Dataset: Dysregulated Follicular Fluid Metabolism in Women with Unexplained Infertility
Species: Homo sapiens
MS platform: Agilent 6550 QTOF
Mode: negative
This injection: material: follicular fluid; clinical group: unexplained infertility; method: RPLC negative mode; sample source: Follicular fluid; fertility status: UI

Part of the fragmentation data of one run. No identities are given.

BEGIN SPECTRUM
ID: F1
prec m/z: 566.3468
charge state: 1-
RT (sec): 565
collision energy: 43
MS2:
108.990 2
152.993 3
168.026 2
168.044 7
224.067 15
242.081 5
281.248 65
282.251 12
283.223 5
283.264 100
284.266 17
311.034 2
388.985 2
442.966 2
466.990 2
488.972 2
END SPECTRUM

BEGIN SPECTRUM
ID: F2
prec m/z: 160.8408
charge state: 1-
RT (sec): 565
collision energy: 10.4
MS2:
118.036 10
119.029 5
143.014 6
143.053 10
160.841 100
END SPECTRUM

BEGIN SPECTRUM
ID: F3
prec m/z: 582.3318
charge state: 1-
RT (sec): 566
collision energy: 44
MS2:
102.955 3
111.006 4
152.994 7
159.104 3
168.041 11
224.068 17
226.074 2
242.076 5
258.980 3
259.001 3
277.023 3
305.204 2
305.250 12
306.248 4
307.263 100
308.266 34
309.199 3
309.275 7
319.012 2
327.994 2
352.981 3
389.983 2
398.948 2
401.980 2
418.977 4
END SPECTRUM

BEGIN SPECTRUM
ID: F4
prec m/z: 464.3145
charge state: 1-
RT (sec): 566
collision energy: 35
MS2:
113.093 6
121.998 12
149.994 6
152.993 29
164.075 6
168.040 100
169.047 8
171.098 14
188.024 9
196.038 9
197.117 10
217.005 9
224.036 13
224.067 65
225.073 8
226.975 8
237.221 10
239.214 14
239.238 43
241.988 6
266.988 8
280.213 6
280.989 7
290.984 7
300.991 6
302.991 9
335.228 6
349.276 8
362.969 6
377.245 31
378.241 13
396.992 8
413.303 6
421.367 10
447.341 9
464.309 15
END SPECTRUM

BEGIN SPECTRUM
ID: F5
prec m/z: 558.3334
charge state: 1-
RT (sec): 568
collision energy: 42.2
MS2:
168.043 3
224.070 6
281.246 5
283.265 100
284.267 18
END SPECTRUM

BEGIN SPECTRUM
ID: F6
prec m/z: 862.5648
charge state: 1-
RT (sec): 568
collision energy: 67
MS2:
183.012 12
198.034 3
339.200 100
340.202 24
341.201 7
END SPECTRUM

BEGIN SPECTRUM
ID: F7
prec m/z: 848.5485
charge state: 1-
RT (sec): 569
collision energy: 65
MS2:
183.012 20
184.017 5
325.185 100
326.185 27
327.183 9
339.198 7
END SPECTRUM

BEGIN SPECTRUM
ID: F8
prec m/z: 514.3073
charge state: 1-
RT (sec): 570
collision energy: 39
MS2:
152.993 12
168.042 100
169.045 6
185.116 3
224.023 3
224.067 66
225.071 5
226.959 4
230.092 5
237.223 5
239.208 8
239.236 40
240.239 19
241.207 4
241.219 6
299.016 3
305.987 3
326.989 3
328.981 5
340.987 3
348.936 5
355.001 3
368.999 3
374.030 3
375.229 6
377.247 40
392.945 4
395.258 3
456.993 3
464.312 17
465.315 14
466.329 74
467.330 22
474.984 3
479.115 4
514.305 4
END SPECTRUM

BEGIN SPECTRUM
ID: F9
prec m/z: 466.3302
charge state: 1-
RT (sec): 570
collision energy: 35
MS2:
125.095 15
131.013 9
134.985 11
137.877 16
140.011 9
145.053 10
145.872 12
168.015 12
168.042 98
169.040 10
171.099 13
201.113 15
202.940 10
222.158 9
241.209 11
242.985 13
253.995 13
267.271 13
278.982 9
283.002 13
284.955 14
284.990 21
289.993 14
302.990 15
314.165 15
322.282 9
326.978 11
339.197 13
372.987 9
377.245 100
378.253 18
388.979 13
423.349 12
431.351 13
446.992 11
466.328 62
END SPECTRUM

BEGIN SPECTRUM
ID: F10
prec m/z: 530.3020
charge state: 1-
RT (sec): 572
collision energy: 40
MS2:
168.042 2
224.067 6
255.233 100
256.235 17
END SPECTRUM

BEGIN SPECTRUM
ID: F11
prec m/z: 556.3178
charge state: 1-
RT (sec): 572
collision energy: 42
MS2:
152.994 3
168.042 4
224.069 9
281.248 12
282.250 3
283.265 100
284.267 18
END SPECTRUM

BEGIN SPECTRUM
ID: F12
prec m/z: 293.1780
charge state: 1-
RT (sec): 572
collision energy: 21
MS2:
119.049 3
132.993 7
136.089 9
137.992 5
142.989 3
153.014 3
160.985 4
162.099 7
175.018 7
176.990 2
178.002 3
180.042 7
183.011 17
184.020 9
192.103 2
193.157 4
197.028 3
205.003 7
206.987 2
209.028 2
210.993 3
211.991 5
212.997 4
216.989 8
217.101 3
228.972 2
230.984 2
232.984 5
236.981 4
252.986 7
254.978 6
255.023 4
256.984 4
266.982 5
276.990 4
293.177 100
END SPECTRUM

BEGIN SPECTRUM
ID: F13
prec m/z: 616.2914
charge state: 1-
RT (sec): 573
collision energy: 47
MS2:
134.986 33
138.901 21
152.992 36
154.898 47
155.002 20
162.096 25
162.837 25
173.084 21
181.025 29
192.994 22
196.901 48
225.069 21
242.977 34
265.005 25
269.178 31
283.261 100
288.992 21
310.992 42
325.185 26
333.049 20
333.278 18
341.181 23
348.981 31
361.000 19
364.978 31
376.006 18
381.978 36
384.994 23
386.996 30
393.001 28
406.961 31
419.989 26
426.982 85
439.009 19
507.989 19
572.438 21
END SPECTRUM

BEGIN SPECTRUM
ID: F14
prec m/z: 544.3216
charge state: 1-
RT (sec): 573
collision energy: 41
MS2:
121.021 2
128.997 3
152.976 2
152.995 4
164.065 3
168.041 12
181.996 3
196.996 2
224.069 14
236.979 2
242.077 3
243.083 2
249.010 3
252.241 2
269.248 100
270.252 34
271.247 2
279.960 2
309.977 2
317.003 2
328.982 2
403.263 5
404.266 6
405.265 3
492.346 7
493.345 4
494.353 2
END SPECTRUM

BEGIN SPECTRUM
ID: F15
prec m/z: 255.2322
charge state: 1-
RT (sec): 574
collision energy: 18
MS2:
109.008 3
119.003 4
128.041 1
131.026 6
140.997 6
143.047 7
144.856 4
145.066 2
146.856 3
146.871 4
160.974 8
167.014 2
169.004 3
174.996 7
177.015 3
188.015 4
188.995 5
190.987 3
192.989 6
195.011 9
197.021 7
200.042 8
206.992 7
207.990 6
209.000 6
209.975 1
211.021 2
226.005 6
231.006 7
236.955 6
236.997 3
237.982 4
238.990 3
243.045 7
243.071 3
255.231 100
END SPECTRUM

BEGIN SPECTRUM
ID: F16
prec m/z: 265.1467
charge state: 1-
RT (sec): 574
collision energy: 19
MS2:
108.986 5
118.138 5
119.113 4
121.028 5
136.075 3
138.999 6
147.006 5
164.999 5
169.117 4
176.995 6
177.998 7
178.990 12
181.011 2
182.941 5
184.996 6
189.034 8
190.987 4
193.012 6
198.996 6
199.964 3
204.988 6
206.987 4
212.864 3
213.983 5
216.947 3
216.999 5
223.031 2
226.943 6
226.993 3
228.988 18
240.950 4
244.979 15
245.155 3
247.002 8
248.976 8
265.146 100
END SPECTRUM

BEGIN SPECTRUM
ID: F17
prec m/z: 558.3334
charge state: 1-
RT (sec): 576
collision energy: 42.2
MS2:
152.995 2
168.043 4
224.069 5
242.079 2
283.264 100
283.326 4
283.352 3
284.267 18
END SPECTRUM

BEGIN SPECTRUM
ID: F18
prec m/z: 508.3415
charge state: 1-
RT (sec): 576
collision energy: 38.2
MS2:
168.039 3
224.068 7
283.264 100
284.267 20
END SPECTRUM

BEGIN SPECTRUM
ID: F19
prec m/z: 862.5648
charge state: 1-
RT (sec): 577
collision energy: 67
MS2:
183.011 11
184.017 3
339.199 100
340.204 27
341.198 6
END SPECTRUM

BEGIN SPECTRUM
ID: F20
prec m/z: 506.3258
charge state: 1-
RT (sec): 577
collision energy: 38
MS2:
152.995 3
168.042 6
224.068 7
281.247 3
283.264 100
284.267 19
END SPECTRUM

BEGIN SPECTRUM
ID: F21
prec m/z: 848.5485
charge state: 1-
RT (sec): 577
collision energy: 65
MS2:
183.011 12
184.017 4
325.183 100
326.187 21
327.179 4
339.200 3
END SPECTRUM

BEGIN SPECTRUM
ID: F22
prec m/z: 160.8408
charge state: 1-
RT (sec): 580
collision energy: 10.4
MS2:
118.028 100
140.979 9
142.997 16
160.840 79
END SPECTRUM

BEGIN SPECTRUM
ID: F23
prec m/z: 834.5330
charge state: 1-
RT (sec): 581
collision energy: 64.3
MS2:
183.011 26
184.019 4
185.024 3
306.982 2
311.167 100
312.120 2
312.171 22
313.169 11
325.184 3
339.198 36
340.203 11
341.189 3
END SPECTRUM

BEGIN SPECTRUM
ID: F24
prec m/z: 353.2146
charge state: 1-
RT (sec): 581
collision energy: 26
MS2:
112.936 4
116.070 3
116.995 5
119.047 7
121.055 2
150.099 3
152.998 3
170.990 2
171.999 3
172.988 2
183.011 45
184.017 9
185.006 4
197.027 7
198.006 3
198.033 6
199.028 5
203.078 2
206.987 5
211.041 3
212.047 3
216.993 5
226.991 3
228.988 3
232.996 2
236.998 3
239.055 3
245.003 2
254.099 4
266.988 3
284.981 3
296.985 5
297.147 3
306.983 6
314.999 5
353.215 100
END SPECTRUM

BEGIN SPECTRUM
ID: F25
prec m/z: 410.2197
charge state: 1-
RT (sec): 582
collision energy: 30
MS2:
102.051 100
113.003 46
113.097 59
114.019 69
114.042 50
115.004 78
115.111 49
128.038 68
128.992 62
161.061 54
163.006 58
172.997 74
179.056 63
186.999 73
214.989 84
240.986 48
241.988 52
245.985 67
246.945 51
246.997 67
256.992 81
276.950 97
280.976 47
283.267 53
302.966 50
306.979 62
328.906 49
330.981 69
340.988 82
350.986 100
352.983 91
364.027 45
370.969 87
390.985 52
391.000 54
392.992 49
END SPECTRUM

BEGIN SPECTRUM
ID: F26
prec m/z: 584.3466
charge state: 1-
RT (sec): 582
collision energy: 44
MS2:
130.994 2
152.996 5
168.043 3
224.068 11
242.071 2
307.264 7
308.269 5
309.279 100
310.283 24
311.289 4
END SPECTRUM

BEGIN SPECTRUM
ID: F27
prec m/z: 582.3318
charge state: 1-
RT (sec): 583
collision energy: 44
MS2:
152.994 3
168.041 5
224.068 16
307.263 39
308.266 10
309.278 100
310.282 21
END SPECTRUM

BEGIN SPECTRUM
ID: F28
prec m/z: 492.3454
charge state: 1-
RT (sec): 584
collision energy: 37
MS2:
114.057 12
127.868 13
142.994 10
152.995 15
162.837 20
168.042 100
175.110 11
185.169 12
210.929 9
216.000 10
218.989 12
224.069 33
246.998 10
256.979 10
267.265 19
268.271 12
269.247 65
270.250 9
283.251 10
283.267 10
284.998 13
294.960 8
297.282 10
306.993 8
318.967 8
322.000 11
330.959 9
334.283 8
389.109 9
394.990 10
403.257 39
405.277 13
414.981 8
421.261 9
452.971 14
492.346 43
END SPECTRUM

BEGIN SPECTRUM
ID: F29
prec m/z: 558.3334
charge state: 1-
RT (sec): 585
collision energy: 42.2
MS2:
168.043 6
224.068 9
283.264 100
283.352 4
284.268 17
END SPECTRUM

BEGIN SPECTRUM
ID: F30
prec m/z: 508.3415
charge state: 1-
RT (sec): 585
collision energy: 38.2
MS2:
152.995 2
168.040 5
224.067 9
225.071 2
283.264 100
284.267 22
END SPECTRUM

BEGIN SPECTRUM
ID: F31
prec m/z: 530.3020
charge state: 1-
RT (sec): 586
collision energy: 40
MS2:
168.041 4
224.068 8
255.233 100
256.235 13
309.280 3
END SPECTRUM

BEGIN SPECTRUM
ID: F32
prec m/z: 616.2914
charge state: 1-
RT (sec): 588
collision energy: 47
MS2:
131.014 20
154.889 19
168.037 38
182.989 13
191.108 14
221.010 24
240.954 23
242.980 19
266.982 19
274.960 18
276.023 12
281.255 13
283.262 100
285.124 19
288.970 27
292.995 13
310.983 16
318.979 19
319.023 13
321.029 16
340.010 15
359.019 35
364.987 15
371.992 18
387.009 31
388.978 30
402.995 16
414.980 19
434.955 14
440.974 22
458.964 20
500.959 13
510.976 18
539.989 18
583.429 13
596.947 33
END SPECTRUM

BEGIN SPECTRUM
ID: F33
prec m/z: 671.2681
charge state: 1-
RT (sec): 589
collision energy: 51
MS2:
118.994 11
124.004 14
145.906 12
146.866 36
148.862 100
150.860 16
150.877 18
218.992 13
225.162 12
232.984 17
243.170 14
245.199 13
250.991 13
297.152 21
312.988 19
330.981 12
349.008 13
382.966 14
388.979 24
404.980 13
421.975 24
428.989 14
430.963 13
433.936 11
441.150 15
444.990 22
447.970 18
450.975 13
471.002 17
476.004 14
535.063 13
564.964 11
574.975 12
585.002 28
590.963 11
642.022 11
END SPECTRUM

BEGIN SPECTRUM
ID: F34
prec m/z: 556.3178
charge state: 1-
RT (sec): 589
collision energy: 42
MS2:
152.995 2
168.043 3
224.069 8
283.264 100
284.268 17
END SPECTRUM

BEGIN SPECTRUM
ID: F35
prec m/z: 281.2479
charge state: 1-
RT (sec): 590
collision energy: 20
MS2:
102.034 8
112.973 6
116.973 7
116.993 13
128.989 10
130.992 8
155.004 6
157.994 12
182.986 19
186.981 8
193.944 5
194.987 6
195.036 11
198.995 9
202.993 7
211.040 15
214.994 19
216.968 9
217.004 4
217.999 8
232.936 6
232.974 11
235.002 4
238.987 13
239.035 16
239.239 13
240.981 6
242.986 4
243.077 5
244.982 23
256.984 16
260.995 9
261.058 11
261.998 4
262.985 10
281.249 100
END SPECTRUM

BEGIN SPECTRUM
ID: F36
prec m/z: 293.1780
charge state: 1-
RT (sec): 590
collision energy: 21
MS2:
124.013 5
135.007 4
136.088 5
140.995 6
148.055 5
172.979 5
178.985 10
183.012 43
183.998 5
184.018 7
186.013 4
189.000 5
190.988 4
192.115 4
192.975 5
193.162 6
200.994 5
206.983 9
210.983 4
213.978 5
214.992 6
216.010 6
216.992 4
221.156 10
222.995 6
228.989 5
230.995 4
234.988 13
237.062 5
244.981 6
249.186 7
254.953 3
254.979 6
266.987 11
276.989 9
293.179 100
END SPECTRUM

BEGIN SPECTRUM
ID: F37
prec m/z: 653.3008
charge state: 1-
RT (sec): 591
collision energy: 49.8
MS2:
130.884 82
132.886 45
134.985 16
143.066 16
149.000 50
175.000 19
225.989 15
267.112 53
277.169 15
285.124 84
286.128 50
313.993 16
317.967 17
320.992 23
324.991 48
326.989 21
355.119 25
355.165 55
358.988 15
359.025 19
385.156 17
385.182 31
387.997 16
388.994 31
404.899 15
414.982 27
421.983 19
447.047 15
447.135 100
448.137 27
465.237 15
471.985 16
473.023 20
487.989 25
521.223 16
653.297 60
END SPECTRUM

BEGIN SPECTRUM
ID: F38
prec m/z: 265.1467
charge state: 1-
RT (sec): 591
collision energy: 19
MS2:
112.996 3
116.998 8
119.003 4
119.014 3
138.995 5
149.035 3
154.993 9
156.976 4
158.986 3
163.001 14
164.987 9
174.098 3
176.995 4
178.992 29
183.007 4
185.848 4
185.992 3
187.071 3
187.848 3
194.992 5
196.998 6
197.989 4
202.959 8
207.006 8
208.049 5
209.005 5
216.989 16
222.999 10
226.990 8
227.006 6
239.939 5
244.986 10
245.003 7
246.994 12
248.999 4
265.148 100
END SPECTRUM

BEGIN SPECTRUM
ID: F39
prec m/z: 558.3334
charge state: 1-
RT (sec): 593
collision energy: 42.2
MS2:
168.042 4
224.068 10
283.264 100
283.326 4
283.352 3
284.268 20
285.271 3
END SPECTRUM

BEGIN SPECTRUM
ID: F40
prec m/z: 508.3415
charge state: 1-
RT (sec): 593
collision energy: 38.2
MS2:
152.995 3
168.041 2
224.068 4
283.264 100
283.325 2
284.268 22
END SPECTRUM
